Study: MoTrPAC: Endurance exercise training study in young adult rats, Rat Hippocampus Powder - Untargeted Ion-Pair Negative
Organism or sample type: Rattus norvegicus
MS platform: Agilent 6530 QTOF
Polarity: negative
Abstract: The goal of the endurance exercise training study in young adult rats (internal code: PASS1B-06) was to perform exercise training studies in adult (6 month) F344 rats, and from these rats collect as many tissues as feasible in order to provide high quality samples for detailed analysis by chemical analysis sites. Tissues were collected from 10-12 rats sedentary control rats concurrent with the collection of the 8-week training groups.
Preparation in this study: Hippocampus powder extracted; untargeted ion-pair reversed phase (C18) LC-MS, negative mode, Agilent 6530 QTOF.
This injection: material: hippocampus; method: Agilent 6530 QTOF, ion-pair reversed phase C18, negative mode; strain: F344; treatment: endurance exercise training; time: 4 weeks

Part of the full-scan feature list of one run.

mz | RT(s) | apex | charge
545.015 | 61 | 6.1e3 | -
480.985 | 61 | 4.8e3 | -
381.009 | 61 | 4.8e3 | -
1024.940 | 62 | 9.7e3 | -
980.079 | 64 | 1.9e4 | -
479.014 | 64 | 1.3e4 | -
463.039 | 64 | 8.9e3 | -
494.989 | 64 | 6.8e3 | -
952.953 | 64 | 6.1e3 | -
772.964 | 64 | 5.6e3 | -
870.947 | 64 | 4.3e3 | -
201.039 | 65 | 5.8e3 | -
283.047 | 65 | 4.1e3 | -
910.915 | 67 | 3.5e4 | 1
403.026 | 67 | 2.7e4 | 1
305.042 | 67 | 1.9e4 | -
518.983 | 67 | 1.5e4 | -
223.034 | 67 | 1.4e4 | -
59.018 | 67 | 1.1e4 | -
567.042 | 67 | 9.6e3 | 1
1009.903 | 67 | 6.3e3 | -
712.950 | 68 | 1.2e5 | 1
614.967 | 68 | 1.1e5 | 1
794.958 | 68 | 1.1e5 | 1
141.026 | 68 | 1.1e5 | 1
810.933 | 68 | 9.8e4 | 1
598.992 | 68 | 8.7e4 | 1
892.941 | 68 | 8.3e4 | 1
630.942 | 68 | 7.9e4 | 1
778.983 | 68 | 7.7e4 | 1
516.984 | 68 | 6.8e4 | -
990.924 | 68 | 6.7e4 | 1
876.966 | 68 | 6.7e4 | 1
728.925 | 68 | 6.6e4 | 1
974.949 | 68 | 6.2e4 | 1
681.000 | 68 | 6.1e4 | -
419.001 | 68 | 6.0e4 | 1
908.916 | 68 | 5.8e4 | -
434.976 | 68 | 5.6e4 | -
532.959 | 68 | 5.1e4 | 1
1072.932 | 68 | 4.7e4 | 1
826.907 | 68 | 4.7e4 | 1
1006.899 | 68 | 4.6e4 | 1
1088.907 | 68 | 4.4e4 | 1
958.974 | 68 | 3.9e4 | 1
501.009 | 68 | 3.9e4 | -
860.991 | 68 | 3.9e4 | 1
583.017 | 68 | 3.8e4 | -
157.001 | 68 | 3.8e4 | -
698.974 | 68 | 3.8e4 | 1
321.018 | 68 | 3.7e4 | -
336.992 | 68 | 3.7e4 | -
1056.957 | 68 | 3.6e4 | 1
763.008 | 68 | 3.2e4 | 1
1154.940 | 68 | 3.0e4 | 1
924.891 | 68 | 2.6e4 | -
1186.890 | 68 | 2.4e4 | 1
1104.881 | 68 | 2.4e4 | 1
1172.914 | 68 | 2.3e4 | 1
646.916 | 68 | 2.3e4 | -
1040.982 | 68 | 2.1e4 | -
697.978 | 68 | 2.1e4 | -
450.950 | 68 | 2.0e4 | 1
1138.965 | 68 | 1.9e4 | -
239.009 | 68 | 1.8e4 | -
548.933 | 68 | 1.7e4 | 1
926.890 | 68 | 1.7e4 | -
352.967 | 68 | 1.6e4 | -
683.000 | 68 | 1.5e4 | -
1171.917 | 68 | 1.5e4 | -
845.016 | 68 | 1.5e4 | 1
744.900 | 68 | 1.4e4 | -
1022.875 | 68 | 1.4e4 | 1
485.034 | 68 | 1.4e4 | 1
436.975 | 68 | 1.2e4 | -
648.916 | 68 | 1.2e4 | -
814.931 | 68 | 1.1e4 | 1
1140.963 | 68 | 1.0e4 | -
1025.006 | 68 | 8.6e3 | -
1042.981 | 68 | 8.5e3 | -
1010.898 | 68 | 8.4e3 | 1
387.051 | 68 | 8.4e3 | -
585.016 | 68 | 8.2e3 | -
716.949 | 68 | 8.1e3 | -
944.998 | 68 | 7.5e3 | -
1114.934 | 68 | 7.2e3 | 1
1120.860 | 68 | 7.0e3 | 1
879.968 | 68 | 6.8e3 | 1
254.984 | 68 | 6.8e3 | -
1064.940 | 68 | 6.7e3 | 1
503.008 | 68 | 6.7e3 | -
1130.913 | 68 | 6.5e3 | 1
1162.927 | 68 | 6.5e3 | -
940.865 | 68 | 6.3e3 | -
844.881 | 68 | 6.0e3 | -
1179.904 | 68 | 5.8e3 | 1
1032.930 | 68 | 5.5e3 | 1
944.001 | 68 | 5.2e3 | -
1113.936 | 68 | 5.1e3 | -
618.967 | 68 | 4.9e3 | -
1121.922 | 68 | 4.7e3 | 2
1147.938 | 68 | 4.5e3 | 1
1129.910 | 68 | 4.5e3 | -
1178.911 | 68 | 4.2e3 | -
145.062 | 74 | 4.1e4 | -
214.049 | 74 | 1.6e4 | -
659.267 | 74 | 8.4e3 | -
471.152 | 74 | 7.9e3 | 1
361.139 | 74 | 4.4e3 | -
381.110 | 75 | 6.2e4 | 1
763.227 | 75 | 2.3e4 | -
402.165 | 75 | 2.0e4 | 1
765.227 | 75 | 4.5e3 | -
631.138 | 76 | 4.8e4 | -
756.153 | 76 | 4.2e4 | -
881.167 | 76 | 3.9e4 | -
499.051 | 76 | 3.4e4 | -
874.095 | 76 | 3.2e4 | -
749.080 | 76 | 3.0e4 | -
1006.181 | 76 | 2.9e4 | 1
624.066 | 76 | 2.3e4 | -
506.124 | 76 | 2.1e4 | -
839.122 | 76 | 1.7e4 | -
1138.267 | 76 | 1.7e4 | -
589.093 | 76 | 1.4e4 | -
721.180 | 76 | 1.1e4 | -
758.152 | 76 | 1.1e4 | -
883.164 | 76 | 1.0e4 | 1
714.108 | 76 | 8.8e3 | -
630.120 | 77 | 4.0e4 | -
887.220 | 77 | 2.9e4 | -
755.133 | 77 | 2.5e4 | -
762.206 | 77 | 2.3e4 | -
886.204 | 77 | 2.3e4 | -
501.049 | 77 | 6.8e3 | -
374.037 | 77 | 5.4e3 | -
249.022 | 78 | 8.9e4 | 1
636.175 | 78 | 4.6e4 | -
505.106 | 78 | 3.7e4 | -
637.192 | 78 | 2.5e4 | -
892.258 | 78 | 2.5e4 | 1
768.261 | 78 | 1.6e4 | -
643.248 | 78 | 1.4e4 | 1
767.245 | 78 | 1.2e4 | -
79.958 | 78 | 8.9e3 | -
1154.397 | 78 | 8.4e3 | 1
1023.328 | 78 | 7.3e3 | -
339.063 | 78 | 6.0e3 | -
595.147 | 78 | 4.8e3 | -
124.008 | 79 | 8.3e4 | 1
511.161 | 79 | 2.8e4 | 1
773.299 | 79 | 2.3e4 | 1
905.383 | 79 | 2.0e4 | 1
904.369 | 79 | 1.9e4 | -
898.313 | 79 | 1.5e4 | 1
1160.451 | 79 | 1.4e4 | 1
380.091 | 79 | 9.6e3 | -
642.230 | 79 | 7.2e3 | -
1029.383 | 79 | 5.6e3 | 1
601.201 | 79 | 4.7e3 | -
779.355 | 80 | 1.5e5 | 1
1172.563 | 80 | 6.7e4 | 1
648.285 | 80 | 3.6e4 | -
386.146 | 80 | 2.7e4 | -
517.216 | 80 | 2.4e4 | -
392.201 | 80 | 2.4e4 | 1
910.423 | 80 | 1.6e4 | 1
1166.507 | 80 | 1.5e4 | 1
255.077 | 80 | 1.4e4 | -
387.164 | 80 | 1.4e4 | 1
649.297 | 80 | 1.3e4 | 1
1035.439 | 80 | 7.1e3 | 1
1047.549 | 80 | 5.4e3 | 1
1041.494 | 80 | 4.6e3 | 1
1178.618 | 81 | 2.9e4 | 1
654.340 | 81 | 2.6e4 | 1
785.409 | 81 | 2.4e4 | 1
130.063 | 81 | 1.8e4 | 1
523.271 | 81 | 1.3e4 | 1
261.132 | 81 | 1.2e4 | 1
88.041 | 81 | 1.1e4 | -
916.478 | 81 | 9.0e3 | 1
851.400 | 82 | 9.6e3 | 1
595.316 | 82 | 7.0e3 | -
313.128 | 84 | 5.2e3 | -
716.287 | 84 | 4.4e3 | -
585.217 | 85 | 6.6e3 | -
637.213 | 85 | 5.5e3 | -
726.235 | 85 | 5.5e3 | -
768.283 | 85 | 4.4e3 | -
281.031 | 86 | 1.8e4 | 1
464.097 | 86 | 1.7e4 | 1
140.012 | 86 | 1.3e4 | 1
736.186 | 86 | 9.4e3 | 1
323.078 | 86 | 8.4e3 | -
595.166 | 86 | 7.4e3 | -
778.233 | 86 | 5.5e3 | 1
919.252 | 86 | 5.3e3 | -
605.116 | 87 | 1.5e4 | 1
877.206 | 87 | 4.9e3 | 1
1060.271 | 87 | 4.3e3 | 1
303.013 | 88 | 4.2e3 | -
788.181 | 89 | 7.2e3 | 1
647.163 | 89 | 5.4e3 | -
929.201 | 90 | 5.6e3 | 1
1070.219 | 90 | 4.6e3 | 1
78.960 | 90 | 4.2e3 | -
1028.173 | 91 | 5.5e3 | 1
1050.155 | 91 | 4.7e3 | 1
887.154 | 93 | 8.3e3 | -
909.136 | 93 | 5.2e3 | 1
627.098 | 93 | 4.5e3 | 1
1191.173 | 93 | 4.1e3 | 1
845.107 | 94 | 6.0e3 | 1
768.117 | 94 | 5.3e3 | 1
444.032 | 98 | 5.3e3 | -
135.032 | 123 | 5.0e3 | -
151.027 | 134 | 1.4e4 | -
980.016 | 136 | 1.5e5 | 1
1037.931 | 136 | 2.2e4 | 1
955.971 | 136 | 8.2e3 | -
982.996 | 136 | 7.3e3 | -
1033.988 | 136 | 7.1e3 | -
1051.946 | 136 | 4.8e3 | 1
396.139 | 142 | 1.3e4 | 1
116.929 | 142 | 1.2e4 | -
374.157 | 143 | 2.7e4 | 1
380.177 | 143 | 6.2e3 | -
549.216 | 143 | 5.9e3 | 1
283.164 | 143 | 5.1e3 | -
561.171 | 143 | 4.3e3 | 1
243.062 | 144 | 3.0e4 | 1
487.132 | 146 | 2.8e4 | 1
158.940 | 202 | 4.5e3 | -
245.971 | 218 | 1.9e4 | -
132.924 | 220 | 7.9e3 | -
183.971 | 221 | 2.0e4 | -
331.047 | 223 | 5.8e3 | 1
201.982 | 223 | 5.2e3 | -
146.046 | 224 | 6.0e4 | 1
102.056 | 224 | 9.2e3 | -
128.036 | 224 | 4.5e3 | -
414.127 | 225 | 6.5e3 | 1
115.921 | 226 | 6.5e3 | -
99.926 | 227 | 5.0e3 | -
215.961 | 228 | 1.1e4 | 1
366.999 | 229 | 4.9e3 | -
116.929 | 245 | 5.0e3 | -
115.921 | 257 | 1.3e4 | -
132.030 | 257 | 7.2e3 | -
231.956 | 258 | 9.4e3 | 1
132.924 | 258 | 8.5e3 | -
99.926 | 258 | 6.8e3 | -
143.976 | 259 | 5.9e3 | 1
116.929 | 280 | 7.2e3 | -
158.939 | 281 | 7.1e3 | 1
547.122 | 293 | 1.4e4 | 1
487.100 | 293 | 1.3e4 | 1
605.036 | 294 | 5.2e3 | 1
428.027 | 296 | 4.3e3 | -
445.053 | 314 | 1.2e4 | 1
273.039 | 334 | 3.6e4 | -
547.084 | 334 | 4.8e3 | -
449.071 | 336 | 4.6e3 | -
440.106 | 342 | 3.3e4 | 1
175.025 | 342 | 2.1e4 | 1
533.186 | 342 | 1.1e4 | 1
173.010 | 342 | 6.2e3 | -
587.104 | 342 | 6.2e3 | 1
511.028 | 342 | 5.0e3 | -
266.090 | 342 | 4.9e3 | -
326.111 | 342 | 4.6e3 | -
380.030 | 342 | 4.3e3 | 1
134.048 | 343 | 1.1e4 | -
586.098 | 343 | 8.2e3 | -
493.017 | 344 | 6.6e3 | 1
1087.325 | 344 | 5.5e3 | 1
191.020 | 353 | 5.9e3 | -
639.187 | 353 | 4.8e3 | 1
617.205 | 354 | 2.2e4 | 1
308.099 | 354 | 2.0e4 | 1
500.126 | 354 | 9.3e3 | 1
554.150 | 355 | 2.4e4 | 1
245.044 | 355 | 1.2e4 | -
406.076 | 356 | 1.0e4 | 1
582.068 | 357 | 8.5e3 | 1
680.045 | 357 | 6.4e3 | -
194.947 | 358 | 7.0e4 | -
96.970 | 358 | 4.1e4 | -
176.936 | 358 | 3.3e4 | -
292.924 | 358 | 3.2e4 | -
390.901 | 358 | 2.2e4 | -
78.960 | 358 | 1.6e4 | -
488.877 | 358 | 1.3e4 | -
586.854 | 358 | 6.8e3 | -
639.765 | 358 | 6.2e3 | -
560.140 | 358 | 5.1e3 | -
412.883 | 360 | 4.3e3 | -
526.824 | 361 | 4.4e3 | -
134.895 | 364 | 1.0e4 | -
744.759 | 364 | 6.0e3 | -
532.841 | 364 | 4.2e3 | -
630.818 | 364 | 4.1e3 | -
957.969 | 366 | 4.8e3 | -
639.011 | 375 | 4.2e3 | -
519.052 | 376 | 1.2e4 | 1
801.064 | 376 | 4.1e3 | 1
980.016 | 389 | 8.6e4 | 1
1010.026 | 389 | 7.0e4 | 1
955.972 | 389 | 1.6e4 | 1
431.037 | 402 | 6.5e3 | 1
625.033 | 403 | 6.1e3 | 1
991.041 | 403 | 4.2e3 | 1
343.021 | 404 | 4.2e4 | 1
537.016 | 404 | 3.3e4 | 1
171.007 | 404 | 1.7e4 | -
709.030 | 404 | 1.6e4 | 1
903.026 | 404 | 1.4e4 | 1
731.012 | 404 | 1.1e4 | 1
365.003 | 404 | 8.9e3 | 1
515.034 | 404 | 6.9e3 | -
1097.021 | 404 | 6.9e3 | 1
1091.005 | 404 | 6.1e3 | 1
797.046 | 404 | 4.7e3 | -
897.008 | 404 | 4.7e3 | 1
634.993 | 404 | 4.6e3 | -
925.008 | 404 | 4.5e3 | 1
918.992 | 404 | 4.3e3 | 1
1022.983 | 404 | 4.2e3 | 1
828.988 | 405 | 5.9e3 | 1
558.999 | 406 | 5.6e3 | 1
866.081 | 409 | 8.0e3 | -
270.932 | 409 | 7.4e3 | -
844.099 | 409 | 7.0e3 | 1
694.067 | 409 | 5.6e3 | -
1038.094 | 409 | 4.2e3 | 1
500.073 | 410 | 3.2e4 | 1
672.086 | 410 | 2.6e4 | 1
829.137 | 410 | 1.4e4 | 1
1001.151 | 410 | 1.2e4 | 1
823.122 | 410 | 9.8e3 | 1
979.167 | 410 | 8.1e3 | -
566.106 | 410 | 6.9e3 | 1
1152.189 | 410 | 5.9e3 | -
927.115 | 410 | 5.7e3 | 1
598.049 | 410 | 5.2e3 | 1
1173.166 | 410 | 4.8e3 | 1
995.135 | 410 | 4.4e3 | -
1158.202 | 410 | 4.1e3 | -
478.091 | 411 | 1.3e5 | 1
807.156 | 411 | 5.0e4 | 1
651.109 | 411 | 1.3e4 | 1
980.172 | 411 | 9.9e3 | 1
1136.222 | 411 | 9.5e3 | 1
657.124 | 411 | 7.3e3 | 1
1114.238 | 411 | 4.3e3 | -
964.207 | 412 | 1.7e4 | 1
958.191 | 412 | 1.4e4 | 1
942.226 | 412 | 8.7e3 | -
1159.792 | 412 | 4.7e3 | 2
1062.183 | 412 | 4.4e3 | -
306.077 | 413 | 5.3e5 | 1
613.161 | 413 | 2.6e5 | 1
635.143 | 413 | 1.6e5 | 1
272.089 | 413 | 9.8e3 | 1
976.163 | 413 | 9.2e3 | 1
498.103 | 413 | 4.2e3 | -
669.080 | 415 | 7.6e3 | 1
473.103 | 415 | 4.9e3 | -
733.119 | 416 | 9.6e3 | -
607.133 | 416 | 6.0e3 | -
404.051 | 416 | 5.6e3 | 1
747.135 | 416 | 4.6e3 | 1
941.130 | 416 | 4.5e3 | -
440.051 | 417 | 1.7e4 | -
328.059 | 417 | 1.5e4 | -
418.069 | 417 | 1.3e4 | 1
1076.200 | 417 | 6.3e3 | 1
406.002 | 417 | 4.2e3 | -
763.099 | 418 | 9.3e3 | 1
769.117 | 419 | 1.2e4 | 1
881.110 | 419 | 7.0e3 | 1
867.093 | 419 | 4.7e3 | 1
897.075 | 419 | 4.4e3 | 1
1031.990 | 419 | 4.2e3 | -
686.019 | 420 | 4.8e3 | 1
536.096 | 421 | 1.2e4 | 1
574.027 | 421 | 5.7e3 | -
462.034 | 422 | 4.4e3 | 1
796.076 | 429 | 1.4e4 | 1
969.184 | 429 | 6.6e3 | 1
774.094 | 430 | 6.6e4 | 1
906.136 | 430 | 5.6e3 | 1
892.120 | 431 | 9.1e3 | 1
662.102 | 432 | 3.2e5 | 1
540.054 | 432 | 1.9e5 | 1
993.656 | 432 | 4.9e4 | 2
963.155 | 432 | 4.5e3 | 1
932.633 | 432 | 4.4e3 | 2
1004.647 | 433 | 1.0e4 | 2
